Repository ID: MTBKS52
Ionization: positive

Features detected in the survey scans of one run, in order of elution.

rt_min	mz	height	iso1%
15.21	284.912	4.3e1	-
15.21	550.534	4.1e1	-
15.21	399.306	1.7e1	-
15.21	637.617	1.5e1	-
15.21	495.470	1.4e1	-
15.22	609.605	2.3e1	-
15.22	525.501	1.8e1	-
15.22	533.492	1.3e1	-
15.23	595.600	2.3e1	-
15.23	529.244	8.2e0	-
15.24	644.608	2.9e1	-
15.24	512.506	2.1e1	-
15.24	447.247	1.3e1	-
15.25	113.966	2.7e1	-
15.25	521.507	1.7e1	-
15.25	573.510	1.3e1	-
15.26	223.986	4.6e1	-
15.26	536.518	3.9e1	-
15.26	548.510	3.5e1	-
15.26	636.633	2.9e1	-
15.26	650.658	2.8e1	-
15.26	156.993	2.7e1	-
15.26	100.960	2.4e1	-
15.26	596.600	2.4e1	-
15.26	590.567	2.4e1	-
15.26	658.625	2.3e1	-
15.26	241.888	2.2e1	-
15.26	244.885	2.0e1	-
15.26	712.619	7.1e0	-
15.26	550.525	4.2e1	-
15.27	588.542	3.0e1	-
15.27	539.517	2.0e1	-
15.27	167.989	2.0e1	-
15.27	207.024	8.1e0	-
15.28	101.011	4.0e1	-
15.28	552.543	3.4e1	-
15.28	524.507	3.3e1	-
15.28	648.629	2.6e1	-
15.28	518.472	1.9e1	-
15.28	621.604	1.9e1	-
15.29	165.991	4.7e1	-
15.29	467.279	1.8e1	-
15.29	102.509	1.7e1	-
15.30	606.597	3.7e1	-
15.30	576.541	3.3e1	-
15.30	674.650	2.6e1	-
15.30	660.635	2.6e1	-
15.30	646.618	2.4e1	-
15.30	662.639	2.0e1	-
15.30	615.535	1.6e1	-
15.30	137.963	1.6e1	-
15.31	522.504	3.9e1	-
15.31	551.540	2.1e1	-
15.31	686.658	1.6e1	-
15.31	639.653	1.4e1	-
15.31	101.962	1.3e1	-
15.31	716.677	8.4e0	-
15.31	620.603	3.9e1	-
15.31	569.585	1.8e1	-
15.31	105.957	1.1e1	-
15.31	102.089	1.0e1	-
15.32	562.535	4.6e1	-
15.32	588.539	3.4e1	-
15.32	541.205	3.3e1	-
15.32	520.481	2.9e1	-
15.32	582.575	2.8e1	-
15.32	579.560	2.7e1	-
15.32	506.465	2.6e1	-
15.32	676.683	1.9e1	-
15.32	544.487	1.7e1	-
15.33	632.604	2.8e1	-
15.33	549.518	1.7e1	-
15.33	571.486	1.2e1	-
15.34	606.578	3.9e1	-
15.34	494.469	2.5e1	-
15.34	156.997	2.2e1	-
15.34	586.530	2.1e1	-
15.34	614.562	2.1e1	-
15.34	927.226	2.0e1	-
15.34	102.131	1.8e1	-
15.35	165.994	4.4e1	-
15.35	508.484	3.7e1	-
15.35	550.522	3.6e1	-
15.35	565.545	3.3e1	-
15.35	494.814	3.1e1	-
15.35	546.502	2.5e1	-
15.35	511.501	1.7e1	-
15.35	561.513	1.6e1	-
15.35	183.971	1.5e1	-
15.35	393.204	1.4e1	-
15.35	702.661	1.2e1	-
15.36	592.267	5.6e1	-
15.36	117.963	2.8e1	-
15.36	715.188	2.4e1	-
15.36	518.466	1.5e1	-
15.36	534.494	4.0e1	-
15.36	453.781	3.2e1	-
15.36	441.319	2.7e1	-
15.36	664.656	2.4e1	-
15.36	100.957	2.1e1	-
15.36	583.584	1.8e1	-
15.36	500.501	1.4e1	-
15.37	313.912	2.1e1	-
15.37	137.966	1.5e1	-
15.37	125.974	1.3e1	-
15.37	673.623	1.2e1	-
15.38	538.529	5.4e1	-
15.38	245.884	4.7e1	-
15.38	165.991	4.3e1	-
15.38	576.542	3.9e1	-
15.38	600.420	3.0e1	-
15.38	101.010	2.9e1	-
15.38	427.299	1.7e1	-
15.38	617.573	1.6e1	-
15.38	547.498	1.6e1	-
15.38	113.963	1.4e1	-
15.38	158.969	1.4e1	-
15.38	730.693	1.1e1	-
15.39	562.526	4.4e1	-
15.39	622.631	4.2e1	-
15.39	560.506	3.5e1	-
15.39	630.593	2.7e1	-
15.39	660.643	2.5e1	-
15.39	525.518	2.0e1	-
15.39	117.960	1.6e1	-
15.39	112.092	1.6e1	-
15.39	136.023	1.4e1	-
15.40	284.910	3.7e1	-
15.40	602.564	3.6e1	-
15.40	636.636	3.4e1	-
15.40	338.341	3.0e1	-
15.40	633.425	2.1e1	-
15.40	556.552	2.1e1	-
15.40	468.431	2.0e1	-
15.41	145.958	4.8e1	-
15.41	590.559	4.2e1	-
15.41	494.807	2.5e1	-
15.41	498.504	2.3e1	-
15.41	514.518	1.7e1	-
15.41	795.554	1.2e1	-
15.41	109.518	1.2e1	-
15.41	201.972	1.1e1	-
15.41	401.289	1.1e1	-
15.41	541.209	1.0e1	-
15.42	648.636	3.2e1	-
15.42	626.558	1.1e1	-
15.42	608.600	4.6e1	-
15.42	594.586	4.1e1	-
15.43	186.980	5.2e1	-
15.43	635.625	2.1e1	-
15.44	548.507	4.6e1	-
15.44	566.563	4.4e1	51
15.44	574.534	2.9e1	-
15.44	532.484	2.6e1	-
15.44	688.671	2.1e1	-
15.44	678.680	2.0e1	-
15.44	286.908	1.8e1	-
15.44	113.965	1.6e1	-
15.44	839.524	8.1e0	-
15.45	552.553	4.8e1	-
15.45	578.553	4.7e1	-
15.45	526.525	4.4e1	-
15.45	927.213	1.9e1	64
15.45	102.127	1.2e1	-
15.46	620.611	4.4e1	-
15.46	453.789	3.5e1	-
15.46	512.508	2.6e1	-
15.46	504.449	1.0e1	-
15.47	540.550	3.7e1	-
15.47	658.621	2.5e1	-
15.47	561.532	2.2e1	-
15.47	686.662	1.9e1	-
15.47	401.298	1.9e1	-
15.47	530.461	1.8e1	-
15.47	611.631	1.6e1	-
15.47	632.601	4.7e1	-
15.47	560.515	3.4e1	-
15.47	637.653	2.0e1	-
15.47	424.369	1.6e1	-
15.48	538.526	5.1e1	-
15.48	622.629	4.1e1	-
15.48	494.466	2.5e1	-
15.48	185.993	1.0e1	-
15.48	691.675	9.6e0	-
15.49	562.534	4.4e1	-
15.49	245.879	3.4e1	-
15.49	648.634	3.3e1	-
15.49	138.979	3.2e1	-
15.49	553.547	2.7e1	-
15.49	672.621	2.3e1	-
15.49	286.902	2.0e1	-
15.49	603.563	1.9e1	-
15.49	677.678	1.2e1	-
15.50	610.605	3.9e1	-
15.50	521.493	2.4e1	-
15.50	103.957	2.2e1	-
15.50	700.663	2.0e1	-
15.50	670.607	1.8e1	-
15.50	653.697	1.4e1	-
15.50	726.700	1.1e1	-
15.51	580.580	4.7e1	-
15.51	565.557	3.5e1	-
15.51	113.964	1.9e1	-
15.51	675.651	1.4e1	-
15.52	596.611	4.2e1	-
15.52	651.654	2.0e1	-
15.52	357.254	1.9e1	-
15.52	140.956	1.4e1	-
15.53	540.540	4.2e1	-
15.53	568.577	4.1e1	-
15.53	512.514	3.6e1	-
15.53	520.488	2.9e1	-
15.53	579.568	2.6e1	-
15.53	561.517	1.9e1	-
15.53	102.088	1.8e1	-
15.53	730.706	1.6e1	-
15.53	537.512	3.2e1	-
15.53	646.617	3.1e1	-
15.53	528.545	1.6e1	-
15.53	601.552	1.5e1	-
15.53	639.654	1.2e1	-
15.54	622.610	3.8e1	-
15.54	182.194	2.8e1	-
15.55	610.619	3.6e1	-
15.55	506.472	2.4e1	-
15.55	518.463	2.3e1	-
15.55	501.366	1.4e1	-
15.55	124.094	1.1e1	-
15.56	284.907	3.0e1	-
15.56	567.570	2.8e1	-
15.56	498.498	2.7e1	-
15.56	663.479	1.6e1	-
15.56	492.447	1.3e1	-
15.56	113.518	1.0e1	-
15.57	524.517	4.9e1	-
15.57	604.577	4.8e1	-
15.57	581.581	3.4e1	-
15.57	101.511	2.4e1	-
15.57	690.670	2.1e1	-
15.58	223.991	4.0e1	-
15.58	284.913	3.8e1	-
15.58	602.552	3.6e1	-
15.58	546.498	3.3e1	-
15.58	565.537	3.2e1	-
15.58	496.489	2.8e1	-
15.58	401.295	1.8e1	-
15.58	478.430	1.1e1	-
15.58	638.650	3.2e1	-
15.58	644.594	3.1e1	-
15.58	457.329	3.0e1	-
15.58	313.908	1.3e1	-
15.59	510.498	3.9e1	-
15.59	574.541	3.6e1	-
15.59	553.548	2.3e1	-
15.59	385.284	1.8e1	-
15.59	429.320	1.2e1	-
15.59	109.520	1.1e1	-
15.59	105.958	1.1e1	-
15.60	604.582	4.6e1	-
15.60	540.533	3.4e1	-
15.60	605.578	3.2e1	-
15.60	702.682	1.8e1	-
15.60	698.640	1.3e1	-
15.60	744.708	1.1e1	-
15.60	101.963	1.0e1	-
15.61	658.607	3.1e1	-
15.61	544.480	1.6e1	-
15.62	593.265	5.6e1	-
15.62	576.540	5.2e1	-
15.62	622.621	4.5e1	-
15.62	574.527	3.5e1	-
15.62	617.576	2.7e1	-
15.62	182.188	2.5e1	-
15.62	611.618	2.3e1	-
15.62	523.495	2.0e1	-
15.62	149.024	1.4e1	-
15.62	751.531	1.2e1	-
15.62	713.640	1.0e1	-
15.63	566.557	5.6e1	-
15.63	540.546	5.4e1	-
15.63	524.503	4.1e1	-
15.63	103.957	2.0e1	-
15.63	705.694	1.7e1	-
15.64	636.628	5.0e1	-
15.64	600.413	3.5e1	-
15.64	650.654	3.4e1	-
15.64	678.680	2.5e1	-
15.64	586.520	2.3e1	-
15.64	615.550	2.1e1	-
15.64	618.583	4.9e1	-
15.64	429.404	1.9e1	-
15.64	117.960	1.6e1	-
15.64	105.954	9.1e0	-
15.65	508.489	3.4e1	-
15.65	642.582	2.3e1	-
15.65	494.458	2.3e1	-
15.65	413.261	1.8e1	-
15.65	629.583	1.6e1	-
15.65	497.484	1.3e1	-
15.66	620.606	5.0e1	-
15.66	567.559	3.2e1	-
15.66	549.513	2.5e1	-
15.66	498.497	2.5e1	-
15.66	623.637	2.4e1	-
15.66	525.512	2.2e1	-
15.66	453.778	2.1e1	-
15.67	602.564	3.6e1	-
15.67	607.587	3.2e1	-
15.67	600.539	2.7e1	-
15.67	570.471	2.4e1	-
15.67	625.632	2.1e1	-
15.67	507.461	1.7e1	-
15.67	138.973	1.7e1	-
15.67	391.288	1.3e1	-
15.68	632.613	4.1e1	-
15.68	588.543	4.1e1	-
15.68	652.666	2.6e1	-
15.68	556.583	1.8e1	-
15.69	622.628	5.3e1	-
15.69	579.553	3.3e1	-
15.69	115.966	3.2e1	-
15.69	494.476	2.8e1	-
15.69	101.508	2.7e1	-
15.69	546.489	2.7e1	-
15.69	702.671	2.0e1	-
15.69	521.483	1.9e1	-
15.69	399.297	1.7e1	-
15.69	634.628	4.3e1	-
15.69	512.514	4.3e1	-
15.69	660.640	2.7e1	-
15.69	629.570	2.2e1	-
15.69	558.487	1.9e1	-
15.69	478.422	1.4e1	-
15.70	576.536	5.0e1	-
15.70	146.982	3.5e1	-
15.70	551.536	3.0e1	-
15.70	563.527	2.2e1	-
15.70	457.335	1.5e1	-
15.71	620.600	5.4e1	-
15.71	593.582	3.2e1	-
15.71	614.554	3.0e1	-
15.71	653.658	2.0e1	-
15.71	100.959	1.6e1	-
15.72	574.524	4.1e1	-
15.72	531.401	3.8e1	-
15.72	553.553	3.0e1	-
15.72	715.180	2.4e1	-
15.72	572.388	2.3e1	-
15.72	103.955	1.8e1	-
15.72	659.630	1.7e1	-
15.72	682.593	1.4e1	-
15.73	592.567	5.5e1	-
15.73	589.532	3.3e1	-
15.73	692.686	2.9e1	-
15.74	554.566	5.5e1	-
15.74	596.598	4.1e1	-
15.74	591.560	3.5e1	-
15.74	510.506	3.2e1	-
15.74	600.551	2.7e1	-
15.74	549.520	2.7e1	-
15.74	558.499	2.4e1	-
15.74	408.343	1.8e1	-
15.74	528.547	1.6e1	-
15.74	726.671	1.6e1	-
15.75	616.571	4.4e1	-
15.75	537.523	3.1e1	-
15.75	570.598	2.0e1	-
15.75	559.477	2.0e1	-
15.75	716.203	1.4e1	-
15.75	577.545	3.9e1	-
15.75	605.579	2.8e1	-
15.75	583.595	2.5e1	-
15.75	539.531	2.4e1	-
15.75	566.431	9.7e0	-
15.76	690.675	2.6e1	-
15.76	391.289	1.3e1	-
15.77	541.556	2.3e1	-
15.77	639.650	2.0e1	-
15.78	186.978	3.7e1	-
15.78	560.517	3.2e1	-
15.78	701.659	1.6e1	-
15.78	724.641	8.1e0	-
15.78	327.246	8.1e0	-
15.79	562.525	5.5e1	-
15.79	650.660	4.6e1	-
15.79	632.596	4.3e1	-
15.79	927.233	3.0e1	-
15.79	591.566	2.9e1	-
15.79	530.465	2.0e1	-
15.79	597.614	1.6e1	-
15.79	686.661	1.5e1	-
15.80	662.644	5.0e1	-
15.80	548.513	4.5e1	-
15.80	588.536	4.4e1	-
15.80	567.559	3.7e1	-
15.80	453.782	2.0e1	-
15.80	486.499	1.3e1	-
15.80	536.520	5.4e1	-
15.80	520.485	3.1e1	-
15.80	584.591	2.9e1	-
